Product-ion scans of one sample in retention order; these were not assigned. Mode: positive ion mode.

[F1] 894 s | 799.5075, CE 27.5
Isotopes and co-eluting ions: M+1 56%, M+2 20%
strong (>30%): 799.5073
medium (5-30%): 90.9772 97.0077 158.9645 216.9237 226.9520
weak (<5%): 115.0521 379.1198

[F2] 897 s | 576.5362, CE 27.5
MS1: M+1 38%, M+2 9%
strong (>30%): 89.0603 97.0059 97.0091 135.8864 158.9643 165.1454 293.6965 302.0826 376.8561 377.3759 380.8022 440.9531 448.9323 576.5286

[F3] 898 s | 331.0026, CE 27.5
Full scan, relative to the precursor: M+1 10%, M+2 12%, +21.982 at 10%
strong (>30%): 98.9848
medium (5-30%): 159.0420 176.9896
weak (<5%): 80.9485 116.9951 174.9924 237.0471

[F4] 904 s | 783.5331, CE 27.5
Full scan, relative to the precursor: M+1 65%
strong (>30%): 783.5333
weak (<5%): 87.0594 90.9772 97.0062 97.0090 226.9520 244.9263 282.2087 369.9448 455.1318 619.2991 713.5662 768.4990 775.9985

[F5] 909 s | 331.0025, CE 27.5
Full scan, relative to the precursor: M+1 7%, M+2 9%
strong (>30%): 98.9848
medium (5-30%): 97.0073 159.0421 174.9924 176.9895
weak (<5%): 80.9487 100.9890 116.9951 159.0210 215.0837 237.0469

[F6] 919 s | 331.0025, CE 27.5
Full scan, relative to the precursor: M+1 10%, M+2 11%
strong (>30%): 98.9848
medium (5-30%): 159.0420 174.9926 176.9895
weak (<5%): 80.9486 97.0074 100.9889 116.9952 215.0839 237.0474

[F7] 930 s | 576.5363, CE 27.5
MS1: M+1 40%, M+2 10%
strong (>30%): 97.0075
medium (5-30%): 59.9355 75.0599 90.9771 133.0863 268.1280 289.2380

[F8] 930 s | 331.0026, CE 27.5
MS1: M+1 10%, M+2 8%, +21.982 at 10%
strong (>30%): 98.9848
medium (5-30%): 159.0421 174.9928 176.9897
weak (<5%): 80.9485 97.0062 116.9953 159.0207 215.0837 237.0467

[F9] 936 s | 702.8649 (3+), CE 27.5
strong (>30%): 226.9519
medium (5-30%): 158.9645 294.9395 362.9268
weak (<5%): 430.9154

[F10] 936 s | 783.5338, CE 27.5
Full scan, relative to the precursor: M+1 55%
strong (>30%): 783.5332
weak (<5%): 87.0594 90.9774 97.0057 158.8653 189.8887 242.0770 311.8335 393.2972 424.2022 448.8843 537.6019

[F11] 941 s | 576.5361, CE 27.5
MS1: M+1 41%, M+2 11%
strong (>30%): 97.0070
medium (5-30%): 54.0524 58.0644 90.9771 195.2402 199.8768 310.1148 450.4717 485.9222 496.7512 497.9442 572.5812

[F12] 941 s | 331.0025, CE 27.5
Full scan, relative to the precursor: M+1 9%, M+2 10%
strong (>30%): 98.9848 159.0421
medium (5-30%): 174.9925 176.9895
weak (<5%): 80.9486 97.0051 97.0085 100.9890 116.9951 237.0473

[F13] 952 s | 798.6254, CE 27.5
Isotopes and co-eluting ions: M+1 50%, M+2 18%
strong (>30%): 57.0708 229.1228
medium (5-30%): 97.0088 173.0602 285.1855 297.1856 313.1809 353.2484 455.2441 511.3063
weak (<5%): 264.9292 311.2375 369.2431 399.1808

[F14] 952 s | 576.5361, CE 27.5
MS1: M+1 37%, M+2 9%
strong (>30%): 97.0062
medium (5-30%): 128.9542 146.9526 147.1591 170.9203 172.0262 212.1893 215.0508 226.9520 329.2998 432.7254 497.9097 509.8199 572.3712

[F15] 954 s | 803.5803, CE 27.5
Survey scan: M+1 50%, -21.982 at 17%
strong (>30%): 803.5808
medium (5-30%): 97.0077 413.2675 747.5183
weak (<5%): 90.9774 158.9650 216.9238 226.9521 243.0723 301.1420 340.7776 360.9619 480.7040 580.8284

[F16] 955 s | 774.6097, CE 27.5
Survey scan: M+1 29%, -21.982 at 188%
strong (>30%): 774.6102
weak (<5%): 86.0650 86.0680 90.9774 91.0580 97.0079 167.0561 209.1032 225.0433 226.9526 239.0956 241.0927 299.0624 301.0599

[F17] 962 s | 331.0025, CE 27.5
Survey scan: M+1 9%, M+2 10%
strong (>30%): 98.9848
medium (5-30%): 159.0420 174.9926 176.9897
weak (<5%): 80.9486 97.0055 97.0091 100.9890 116.9951 178.9023 237.0469

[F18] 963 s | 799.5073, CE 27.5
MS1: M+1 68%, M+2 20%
strong (>30%): 57.0707 229.1228 230.1262
medium (5-30%): 90.9774 97.0075 158.9640 173.0606 226.9518 285.1861 354.2512 455.2433 456.2467 657.6403 799.5035

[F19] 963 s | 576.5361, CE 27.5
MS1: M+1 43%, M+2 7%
strong (>30%): 97.0055 97.0090 128.9539 229.1941
medium (5-30%): 57.0470 89.0604 163.0347 286.9638 378.9277 401.4926 407.9082 423.1322 433.6912 535.8507

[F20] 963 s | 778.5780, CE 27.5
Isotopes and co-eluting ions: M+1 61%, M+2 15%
strong (>30%): 57.0707 316.1462 372.2091 425.1756 428.2721 481.2384 484.3348 540.3975
medium (5-30%): 116.1438 165.0913 317.1543 369.1136 373.2173 429.2789

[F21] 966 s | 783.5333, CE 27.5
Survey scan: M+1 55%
strong (>30%): 783.5333
medium (5-30%): 97.0065
weak (<5%): 57.0707 87.0565 87.0595 90.9774 226.9523 228.9773 290.8687 393.2986 571.1077 693.5056 757.8601 768.5066

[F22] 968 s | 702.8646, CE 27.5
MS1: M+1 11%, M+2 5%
strong (>30%): 226.9519
medium (5-30%): 89.0604 90.9772 158.9644
weak (<5%): 97.0067 133.0863 283.2639 294.9386 362.9268

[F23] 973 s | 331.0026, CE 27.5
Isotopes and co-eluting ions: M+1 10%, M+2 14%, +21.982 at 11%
strong (>30%): 98.9848
medium (5-30%): 159.0421 176.9896
weak (<5%): 80.9486 97.0064 100.9890 116.9951 174.9925 215.0835 237.0472

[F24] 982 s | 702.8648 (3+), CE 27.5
strong (>30%): 226.9519
medium (5-30%): 158.9644 294.9394 362.9269 430.9146
weak (<5%): 283.2633

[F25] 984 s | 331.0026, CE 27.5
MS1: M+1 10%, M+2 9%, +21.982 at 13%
strong (>30%): 98.9848
medium (5-30%): 97.0064 159.0421 174.9926 176.9896
weak (<5%): 80.9486 100.9890 116.9953 178.9023 215.0836

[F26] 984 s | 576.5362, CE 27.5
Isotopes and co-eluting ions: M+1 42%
strong (>30%): 89.0604 97.0081 140.1305 148.0774 415.9106

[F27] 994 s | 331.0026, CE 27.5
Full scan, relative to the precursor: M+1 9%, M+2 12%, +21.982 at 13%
strong (>30%): 98.9848
medium (5-30%): 159.0420 174.9926 176.9895
weak (<5%): 80.9486 97.0061 100.9890 215.0841

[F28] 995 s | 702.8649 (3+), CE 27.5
strong (>30%): 226.9519
medium (5-30%): 158.9644 294.9392 362.9267
weak (<5%): 177.1123 430.9139

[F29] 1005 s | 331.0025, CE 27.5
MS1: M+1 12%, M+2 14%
strong (>30%): 98.9848
medium (5-30%): 97.0068 159.0421 174.9926 176.9896
weak (<5%): 80.9486 100.9890 116.9953 159.0211 215.0838 237.0473

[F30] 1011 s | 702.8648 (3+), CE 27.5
strong (>30%): 226.9519
medium (5-30%): 158.9644 294.9393 362.9269 430.9144
weak (<5%): 177.1123

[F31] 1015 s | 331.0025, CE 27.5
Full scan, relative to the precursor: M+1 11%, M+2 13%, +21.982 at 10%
strong (>30%): 98.9848
medium (5-30%): 97.0070 159.0420 174.9924 176.9895
weak (<5%): 80.9486 100.9889 116.9952 215.0833

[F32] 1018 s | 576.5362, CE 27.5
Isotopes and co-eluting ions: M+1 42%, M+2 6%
strong (>30%): 89.0605 97.0058 97.0093
medium (5-30%): 66.0026 66.9927 128.9536 209.2234 315.1100 346.9570 376.2875

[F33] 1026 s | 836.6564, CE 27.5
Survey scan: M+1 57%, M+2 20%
strong (>30%): 371.1284 427.1914 431.2953 483.2542 486.3503 542.4133 598.4756
medium (5-30%): 257.1178 313.1801 375.2323 430.2879 431.1859 487.2493 487.3583

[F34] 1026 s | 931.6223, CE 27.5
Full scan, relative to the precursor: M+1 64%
strong (>30%): 931.6232
weak (<5%): 916.5965

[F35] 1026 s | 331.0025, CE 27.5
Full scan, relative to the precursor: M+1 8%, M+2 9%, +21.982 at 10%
strong (>30%): 98.9848
medium (5-30%): 159.0421 174.9927 176.9896
weak (<5%): 80.9486 97.0069 116.9953 215.0835 235.0503 237.0475

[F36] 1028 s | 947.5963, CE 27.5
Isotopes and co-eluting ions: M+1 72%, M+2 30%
strong (>30%): 947.5967
weak (<5%): 90.9774 97.0066 226.9520 228.7639 932.5709

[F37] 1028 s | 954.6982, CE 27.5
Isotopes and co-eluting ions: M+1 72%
strong (>30%): 465.2437 517.2024 520.2982 521.3059 573.2648 576.3612 577.3688 632.4233 633.4313 688.4863
medium (5-30%): 216.9229 629.3266 685.3890 689.4941

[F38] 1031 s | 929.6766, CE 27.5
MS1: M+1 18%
strong (>30%): 466.2453 467.2494 521.3024 522.3074 523.3112 577.3650 578.3688 579.3729 580.3786 634.4310 635.4355 690.4926 691.4965
medium (5-30%): 636.4415

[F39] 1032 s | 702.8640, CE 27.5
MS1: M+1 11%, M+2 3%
strong (>30%): 226.9519
medium (5-30%): 89.0604 90.9772 158.9644 362.9275
weak (<5%): 97.0069 133.0862 294.9391

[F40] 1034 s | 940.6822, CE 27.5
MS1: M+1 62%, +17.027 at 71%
strong (>30%): 465.2441 517.2031 520.2988 521.3066 573.2654 576.3613 577.3688 632.4236 633.4313 688.4863
medium (5-30%): 226.9520 629.3257 685.3891 689.4941

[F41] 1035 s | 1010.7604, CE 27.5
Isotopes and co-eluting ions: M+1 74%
strong (>30%): 102.1283

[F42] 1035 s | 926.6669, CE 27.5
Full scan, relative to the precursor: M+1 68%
strong (>30%): 465.2434 520.2984 521.3062 573.2648 576.3611 577.3688 632.4236 633.4312 688.4861
medium (5-30%): 461.1393 464.2356 517.2022 629.3273 689.4938

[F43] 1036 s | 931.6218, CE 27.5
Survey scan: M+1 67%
strong (>30%): 931.6231
weak (<5%): 916.5950

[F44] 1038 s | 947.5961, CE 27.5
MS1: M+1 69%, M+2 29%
strong (>30%): 947.5968
weak (<5%): 66.4075 97.0067 105.2849 105.2889 932.5671

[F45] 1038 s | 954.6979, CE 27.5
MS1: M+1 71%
strong (>30%): 465.2437 517.2025 520.2985 521.3065 573.2651 576.3610 577.3688 632.4233 633.4316 688.4865
medium (5-30%): 226.9518 464.2351 629.3267 689.4948

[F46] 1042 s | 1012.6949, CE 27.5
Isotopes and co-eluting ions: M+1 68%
strong (>30%): 1012.6962
weak (<5%): 90.9773 97.0083 102.1283 158.9646 216.9235 226.9519 294.1866 410.8569 617.3634 656.3493 712.4136 788.4456 806.5277

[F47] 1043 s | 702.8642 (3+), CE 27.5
strong (>30%): 226.9519
medium (5-30%): 158.9645 294.9394 362.9271 430.9142

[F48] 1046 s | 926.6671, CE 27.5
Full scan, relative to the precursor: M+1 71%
strong (>30%): 465.2436 520.2984 521.3063 573.2648 576.3610 577.3688 632.4236 633.4315 688.4861
medium (5-30%): 461.1393 464.2354 517.2022 629.3271 689.4937

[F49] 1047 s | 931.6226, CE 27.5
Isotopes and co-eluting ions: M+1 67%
strong (>30%): 931.6228
weak (<5%): 66.0337 916.5971

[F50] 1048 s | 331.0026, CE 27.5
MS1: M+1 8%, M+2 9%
strong (>30%): 98.9847
medium (5-30%): 97.0075 159.0420 174.9927 176.9895
weak (<5%): 80.9486 116.9952 159.0207 215.0835 237.0467

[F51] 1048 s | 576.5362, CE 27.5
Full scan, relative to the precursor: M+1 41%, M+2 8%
strong (>30%): 97.0054 97.0088 101.9196 156.9303 158.9649 161.8645 168.9001 204.1006 283.7419
medium (5-30%): 163.7992 185.2195

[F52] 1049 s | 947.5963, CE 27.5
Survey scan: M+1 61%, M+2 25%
strong (>30%): 947.5958
medium (5-30%): 97.0072
weak (<5%): 90.9774 158.9641 216.9228 226.9527 228.8769 272.9339 286.8054 472.3785 498.8130 664.0336 825.5690 932.5667

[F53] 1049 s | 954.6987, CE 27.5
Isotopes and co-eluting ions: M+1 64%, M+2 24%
strong (>30%): 90.9772 158.9644 216.9233 226.9516 352.8977 465.2428 520.2983 573.2637 576.3618 577.3687 632.4232 688.4839
medium (5-30%): 342.8687 633.4306

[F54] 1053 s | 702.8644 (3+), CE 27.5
strong (>30%): 226.9519
medium (5-30%): 158.9644 294.9391 362.9271 430.9150

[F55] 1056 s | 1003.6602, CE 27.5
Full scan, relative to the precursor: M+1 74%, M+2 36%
strong (>30%): 1003.6591
medium (5-30%): 90.9773 97.0082 158.9645 226.9520
weak (<5%): 85.0611 328.7279 489.4175 593.6084 598.9495 657.4882 724.3896 919.5646 962.0433

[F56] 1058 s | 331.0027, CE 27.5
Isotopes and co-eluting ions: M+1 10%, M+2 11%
strong (>30%): 98.9848
medium (5-30%): 97.0066 159.0420 174.9927 176.9896
weak (<5%): 80.9486 100.9890 116.9952 216.0869 237.0472

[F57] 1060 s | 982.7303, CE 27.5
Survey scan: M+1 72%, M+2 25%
strong (>30%): 517.2025 521.3061 576.3608 632.4233 688.4859 744.5488
medium (5-30%): 97.0078 461.1394 465.2435 520.2980 538.3807 573.2653 577.3683 629.3265

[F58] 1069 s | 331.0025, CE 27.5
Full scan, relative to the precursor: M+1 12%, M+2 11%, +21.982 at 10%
strong (>30%): 98.9848
medium (5-30%): 97.0080 159.0420 174.9926 176.9896
weak (<5%): 80.9485 178.9023 237.0474

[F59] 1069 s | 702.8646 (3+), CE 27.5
strong (>30%): 226.9520
medium (5-30%): 158.9646 294.9395 362.9268 430.9151
weak (<5%): 177.1123

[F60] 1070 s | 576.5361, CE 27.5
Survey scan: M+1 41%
strong (>30%): 97.0080 128.9540 185.1371 337.0353 341.3899 541.9958
medium (5-30%): 58.0722 93.8960 165.0891 206.9733

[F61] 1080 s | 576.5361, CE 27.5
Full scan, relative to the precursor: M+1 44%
strong (>30%): 69.0437 97.0064 97.0093 149.0602 182.0363 190.2017 239.7270 260.0224 268.1100 281.0357 314.9637 558.8070

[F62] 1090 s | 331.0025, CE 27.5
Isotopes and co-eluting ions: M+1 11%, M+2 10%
strong (>30%): 98.9848
medium (5-30%): 159.0420 174.9925 176.9896
weak (<5%): 80.9487 97.0087 116.9953 237.0474

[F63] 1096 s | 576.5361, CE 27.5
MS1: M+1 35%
strong (>30%): 52.9274 55.0334 83.9529 97.0065 128.9538 149.8211 179.8644 181.2228 230.0759 270.8984 282.0695 387.2465 460.9052

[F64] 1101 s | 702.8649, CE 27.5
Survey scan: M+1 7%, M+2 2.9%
strong (>30%): 226.9519
medium (5-30%): 66.0793 89.0604 90.9772 158.9644
weak (<5%): 66.0774 97.0084 133.0862 362.9267

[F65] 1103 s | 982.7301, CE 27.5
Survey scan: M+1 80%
strong (>30%): 461.1394 517.2023 573.2650 629.3276 632.4235 688.4860 744.5491
medium (5-30%): 257.1178 408.3028 521.3057 576.3609 577.3679 685.3903 741.4544

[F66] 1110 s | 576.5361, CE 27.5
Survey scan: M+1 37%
strong (>30%): 89.0984 97.0070 120.9881 128.9539 190.0295 403.1732 468.3748
medium (5-30%): 73.0107 100.8663 290.8658 363.1726 410.9410 461.3072 465.0928

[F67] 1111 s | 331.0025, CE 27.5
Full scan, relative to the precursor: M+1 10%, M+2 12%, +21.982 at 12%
strong (>30%): 98.9848
medium (5-30%): 159.0420 174.9925 176.9896
weak (<5%): 80.9486 97.0086 100.9889 116.9952 215.0838 237.0473

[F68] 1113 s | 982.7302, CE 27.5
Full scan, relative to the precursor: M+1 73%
strong (>30%): 257.1177 313.1804 461.1395 517.2023 573.2653 629.3271 632.4235 688.4862 744.5492
medium (5-30%): 369.2434 408.3040 576.3611 685.3898 741.4532

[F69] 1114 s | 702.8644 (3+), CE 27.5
strong (>30%): 226.9519
medium (5-30%): 158.9644 294.9398 362.9268 430.9155

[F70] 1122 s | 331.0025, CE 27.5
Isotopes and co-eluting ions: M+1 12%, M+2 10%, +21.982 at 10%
strong (>30%): 98.9848
medium (5-30%): 97.0075 159.0421 174.9926 176.9896
weak (<5%): 80.9485 100.9890 237.0470

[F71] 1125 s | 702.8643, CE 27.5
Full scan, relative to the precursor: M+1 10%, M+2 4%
strong (>30%): 226.9519
medium (5-30%): 89.0604 90.9773 133.0863 158.9644 362.9276
weak (<5%): 97.0070

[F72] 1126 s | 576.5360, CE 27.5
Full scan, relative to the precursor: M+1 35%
strong (>30%): 64.0017 97.0063 432.9990 471.8107

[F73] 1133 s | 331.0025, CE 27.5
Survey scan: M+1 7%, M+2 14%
strong (>30%): 98.9848
medium (5-30%): 97.0078 159.0420 176.9897
weak (<5%): 80.9485 100.9891 116.9952 174.9924 235.0502 237.0474

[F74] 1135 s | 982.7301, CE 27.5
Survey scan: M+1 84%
strong (>30%): 688.4865 744.5490
medium (5-30%): 241.1228 387.1966 403.1913 443.2591 459.2538 465.2436 515.3173 521.3063 571.3792 576.3619 632.4237 729.5248

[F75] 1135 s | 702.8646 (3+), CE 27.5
strong (>30%): 226.9519
medium (5-30%): 158.9644 294.9396 362.9270 430.9151

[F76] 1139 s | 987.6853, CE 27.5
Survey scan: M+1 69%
strong (>30%): 987.6854
weak (<5%): 90.9774 97.0069 158.9647 216.9235 226.9521 246.9188 327.6630 431.1500 545.4663 555.0697 701.3885 756.8347 932.8089

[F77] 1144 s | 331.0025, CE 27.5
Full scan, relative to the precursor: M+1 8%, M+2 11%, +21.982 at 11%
strong (>30%): 98.9848
medium (5-30%): 97.0073 159.0421 174.9927 176.9897
weak (<5%): 80.9487 116.9952 215.0842 237.0473

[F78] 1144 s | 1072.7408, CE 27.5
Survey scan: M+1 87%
strong (>30%): 611.3168 666.3718 667.3795 722.4342 723.4420 778.4968 834.5595
medium (5-30%): 607.2128 610.3091 663.2750 719.3375 775.4000 779.5043 835.5673

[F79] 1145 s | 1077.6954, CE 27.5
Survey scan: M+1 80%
strong (>30%): 1077.6969
weak (<5%): 97.0069 1062.6702

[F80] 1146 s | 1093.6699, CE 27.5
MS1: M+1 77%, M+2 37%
strong (>30%): 1093.6703
weak (<5%): 90.9774 97.0056 97.0086 158.9647 216.9229 226.9524 1078.6450

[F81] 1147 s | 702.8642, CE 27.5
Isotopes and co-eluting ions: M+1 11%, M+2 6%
strong (>30%): 226.9519
medium (5-30%): 89.0605 90.9772 158.9645 362.9266
weak (<5%): 97.0081 133.0863 294.9395

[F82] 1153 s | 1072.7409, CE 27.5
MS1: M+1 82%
strong (>30%): 611.3168 666.3718 667.3795 722.4344 723.4420 778.4971 834.5598
medium (5-30%): 555.2540 607.2132 610.3088 663.2750 719.3384 779.5047 835.5681

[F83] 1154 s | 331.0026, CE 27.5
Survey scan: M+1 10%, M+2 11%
strong (>30%): 98.9848
medium (5-30%): 159.0421 174.9925 176.9897
weak (<5%): 80.9485 97.0072 215.0840

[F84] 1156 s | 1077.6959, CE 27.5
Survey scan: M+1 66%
strong (>30%): 1077.6965
weak (<5%): 90.9773 226.9524 1062.6661

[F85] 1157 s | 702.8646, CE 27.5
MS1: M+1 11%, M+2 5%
strong (>30%): 226.9518
medium (5-30%): 89.0604 90.9772 97.0069 158.9644 362.9265
weak (<5%): 133.0862 294.9395

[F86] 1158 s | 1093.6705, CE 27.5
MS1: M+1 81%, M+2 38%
strong (>30%): 1093.6697
weak (<5%): 90.9774 97.0056 97.0091 158.9646 226.9526 549.9161 556.6082 698.3836 828.1172 952.4830 977.6250 1067.6818 1076.6335

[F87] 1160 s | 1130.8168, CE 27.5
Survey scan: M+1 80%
strong (>30%): 836.5748 892.6370
medium (5-30%): 257.1177 553.1661 557.2687 609.2278 613.3321 665.2913 669.3948 721.3537 725.4570 777.4161 780.5115 781.5201

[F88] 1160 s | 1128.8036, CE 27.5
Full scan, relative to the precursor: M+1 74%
strong (>30%): 499.3220 778.4960 834.5594 890.6223
medium (5-30%): 387.1958 443.2589 509.3424 555.2551 611.3162 667.3799 722.4332 819.5345 875.5983 946.6856

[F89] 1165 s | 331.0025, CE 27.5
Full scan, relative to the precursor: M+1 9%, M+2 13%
strong (>30%): 98.9848
medium (5-30%): 159.0421 174.9927 176.9898
weak (<5%): 80.9486 97.0077 100.9891 116.9953 215.0838

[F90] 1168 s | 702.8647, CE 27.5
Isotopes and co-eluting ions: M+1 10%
strong (>30%): 226.9519
medium (5-30%): 90.9772 133.0862 158.9645 362.9274
weak (<5%): 89.0605 97.0081

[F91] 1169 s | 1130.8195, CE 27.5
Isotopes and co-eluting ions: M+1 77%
strong (>30%): 836.5752 892.6378
medium (5-30%): 257.1177 553.1659 557.2701 609.2286 613.3324 665.2906 669.3953 721.3539 725.4575 777.4164 780.5125 781.5198

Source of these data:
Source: Homo sapiens
Acquired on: Thermo Q Exactive Orbitrap
Study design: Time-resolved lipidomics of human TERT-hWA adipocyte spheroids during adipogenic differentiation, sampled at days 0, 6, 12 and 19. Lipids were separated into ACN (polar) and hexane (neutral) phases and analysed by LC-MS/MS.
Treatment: adipogenic differentiation cocktail
Strain: TERT-hWA
Method: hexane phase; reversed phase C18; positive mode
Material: Adipocyte spheroids
Time: day 0
Extract: hexane phase
Dataset: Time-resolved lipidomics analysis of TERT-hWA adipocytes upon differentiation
